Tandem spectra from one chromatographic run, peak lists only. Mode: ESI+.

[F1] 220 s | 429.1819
>40%: 385.0888 / 193.0493 / 341.0633 / 237.0771
10-40%: 149.0208 / 359.0742 / 386.0943 / 195.0735 / 211.0626 / 150.0240 / 404.1113 / 193.0939 / 334.2106 / 176.9950 / 296.1350 / 338.9571 / 410.0419 / 161.0130 / 101.0212 / 194.0498 / 273.0729 / 173.1034 / 245.0828 / 342.0679 / 197.0492 / 403.1021 / 275.1223 / 133.9944 / 204.1265 / 269.0460 / 297.0420 / 132.9758 / 289.1071 / 325.0548 / 395.1993 / 130.0726

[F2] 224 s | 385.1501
>40%: 149.0224 / 193.0478 / 341.0650
10-40%: 183.0297 / 383.2033 / 263.0928 / 237.0724 / 355.1893 / 194.0467 / 238.0760 / 252.7253 / 365.2280 / 359.0807 / 360.1266 / 379.7036 / 193.1301 / 185.1331 / 304.1607 / 154.9897 / 239.1008 / 343.1381 / 175.1073 / 355.6726 / 197.0980 / 306.1667 / 233.0920 / 369.0872 / 131.0831 / 191.0664 / 282.0400 / 174.1316 / 251.7296 / 306.2189 / 147.0781 / 193.9801 / 249.0340

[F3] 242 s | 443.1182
>40%: 140.0523
10-40%: 423.0319 / 425.0365 / 183.0614 / 427.0312 / 441.2908 / 424.0392 / 441.0524 / 316.9601
<10%: 407.0844 / 142.0475 / 441.2364 / 431.3679 / 189.0195 / 332.0958 / 141.0536 / 212.0985 / 107.0492 / 143.0269 / 229.1579 / 269.9879 / 286.2206 / 329.0720 / 288.9340 / 397.0086 / 98.0032 / 182.0742 / 221.1313 / 289.1404 / 422.0356 / 294.0818 / 131.0821 / 144.0808 / 299.1270 / 428.0362 / 267.1067

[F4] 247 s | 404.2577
>40%: 281.0795 / 220.1266 / 154.0345 / 293.0798 / 117.0751 / 277.1064 / 298.9348 / 401.1192 / 221.0354 / 303.1336 / 346.3987 / 225.0793 / 234.9944 / 263.0924 / 270.1602 / 289.1511 / 191.0885 / 275.1816 / 345.0777 / 402.2346 / 131.0504 / 291.2089 / 161.0533 / 165.9698 / 267.9437 / 319.1435 / 165.0532 / 206.1102 / 267.1266 / 289.1849 / 359.1409 / 124.9156 / 275.1156 / 275.1453 / 186.0682 / 199.0236

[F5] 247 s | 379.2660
>40%: 221.1140
10-40%: 275.1606 / 350.1872 / 245.1793 / 377.1958 / 169.0168 / 151.0777 / 281.1328 / 283.1988 / 123.1204 / 196.0391 / 247.0964 / 276.1680 / 347.1881 / 207.0943 / 237.0915
<10%: 191.0142 / 231.1026 / 44.9470 / 154.0443 / 276.1928 / 326.9951 / 165.0583 / 278.1841 / 288.2110 / 345.1955 / 315.1386 / 359.1333 / 361.3544 / 135.0492 / 201.0756 / 248.0922 / 273.1057 / 139.0354 / 157.8942 / 250.0930

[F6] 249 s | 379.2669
>40%: 221.1131
10-40%: 350.1849 / 377.2298 / 275.1587 / 333.1635
<10%: 222.1145 / 331.1524 / 183.0568 / 200.0813 / 259.1288 / 233.1066 / 343.1933 / 180.1073 / 182.0686 / 203.0983 / 235.1743 / 277.1658 / 185.1164 / 237.1031 / 131.0640 / 276.1595 / 368.6505 / 163.0309 / 93.0689 / 114.1435 / 168.0478 / 215.0421 / 348.1676 / 133.0674 / 213.0941 / 282.1747 / 150.9819 / 238.1256 / 149.0902 / 201.1263 / 253.1170

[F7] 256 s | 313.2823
>40%: 169.1016 / 180.0930 / 242.0049 / 311.1520 / 181.1093 / 271.9197 / 311.2012 / 168.0970 / 135.1094 / 151.1068 / 150.0518 / 169.0143 / 234.0953 / 302.1158 / 149.0539 / 271.1097 / 293.2059 / 279.1709 / 112.9201 / 167.0587 / 273.9187 / 221.1377 / 249.7438 / 148.9980 / 260.1342 / 147.9722 / 64.0153 / 267.1202 / 296.0754 / 236.9939

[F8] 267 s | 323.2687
>40%: 321.1664 / 205.0803 / 321.2042 / 321.2373 / 321.2696 / 203.1441 / 165.0943 / 216.0798 / 110.9012 / 244.9646
10-40%: 257.1802 / 320.2576 / 242.9937 / 237.0493 / 139.1153 / 125.0982 / 305.2430 / 314.9764 / 212.1977 / 292.2072 / 213.0422 / 253.1967 / 97.0603 / 122.0914 / 246.9653 / 291.2160 / 165.9880 / 259.1377 / 279.1412 / 316.1608 / 105.0309 / 221.1438 / 265.0136 / 275.8988 / 285.2256 / 288.2012

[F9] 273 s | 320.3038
>40%: 318.2105 / 125.0938 / 273.1841 / 180.9825 / 240.9919 / 237.0954 / 109.0999 / 147.1239 / 243.1769 / 191.1053 / 242.1941 / 100.0376 / 291.1924 / 303.1826 / 133.0999 / 185.9925 / 203.2605 / 293.1041 / 289.1834 / 304.1710
10-40%: 173.1324 / 281.9347 / 305.2141 / 190.1354 / 265.1758 / 274.1859 / 249.1860 / 317.9647 / 318.0960 / 95.0533 / 111.0815 / 317.9257 / 162.9700 / 215.0513 / 318.2525 / 91.0564

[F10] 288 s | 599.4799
>40%: 310.2055 / 309.2025 / 291.1904 / 313.1735
10-40%: 208.0997 / 207.0962 / 314.1735 / 211.0674 / 149.0927 / 292.1939 / 311.2083 / 325.1674 / 229.0770 / 333.1945
<10%: 164.0727 / 316.2096 / 261.0977 / 331.1912 / 250.8203 / 268.0770 / 312.2001 / 435.6942 / 209.1037 / 246.1710 / 203.0652 / 485.2922 / 218.1055 / 307.1566 / 147.1114 / 235.1265 / 192.0496 / 212.0667 / 290.2211 / 224.0919 / 394.1154 / 107.0843

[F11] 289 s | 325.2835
>40%: 323.2138 / 307.1555 / 211.0621 / 229.0788 / 155.1031
10-40%: 273.1352 / 243.1327 / 247.0836 / 255.1243 / 269.1287 / 119.0830 / 215.0623 / 238.1245 / 237.1146 / 227.0149 / 245.1066 / 261.2198 / 101.0030 / 109.0627 / 257.0741 / 139.1290 / 164.1542 / 169.0191 / 204.2086 / 287.9909 / 181.0928 / 189.1563 / 257.1092 / 216.1845 / 292.2111 / 123.1047 / 136.1149 / 269.2805 / 274.1387 / 309.1991 / 313.2155

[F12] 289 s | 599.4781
>40%: 291.1902 / 309.2005 / 310.2039 / 313.1708
10-40%: 207.0970 / 311.2094 / 208.1031 / 315.1911 / 311.1727 / 292.1949 / 209.0978 / 333.2103 / 211.0646 / 325.1684 / 312.1985 / 313.2296 / 483.3000
<10%: 221.1195 / 247.0845 / 116.0672 / 193.0575 / 93.0668 / 153.0945 / 217.1922 / 155.1626 / 291.2525 / 413.3037 / 566.5443 / 229.0733 / 285.7359 / 310.1657 / 359.2043 / 509.3774 / 221.1520 / 234.1314 / 236.0569

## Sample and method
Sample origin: Cyanobacteria
MS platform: maXis
Preparation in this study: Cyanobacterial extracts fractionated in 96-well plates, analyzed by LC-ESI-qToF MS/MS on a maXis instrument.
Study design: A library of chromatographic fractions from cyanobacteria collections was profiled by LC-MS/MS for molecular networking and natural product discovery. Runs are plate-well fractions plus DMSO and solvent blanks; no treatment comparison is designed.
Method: LC-ESI-qToF MS/MS, maXis
Data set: Cyanobacteria
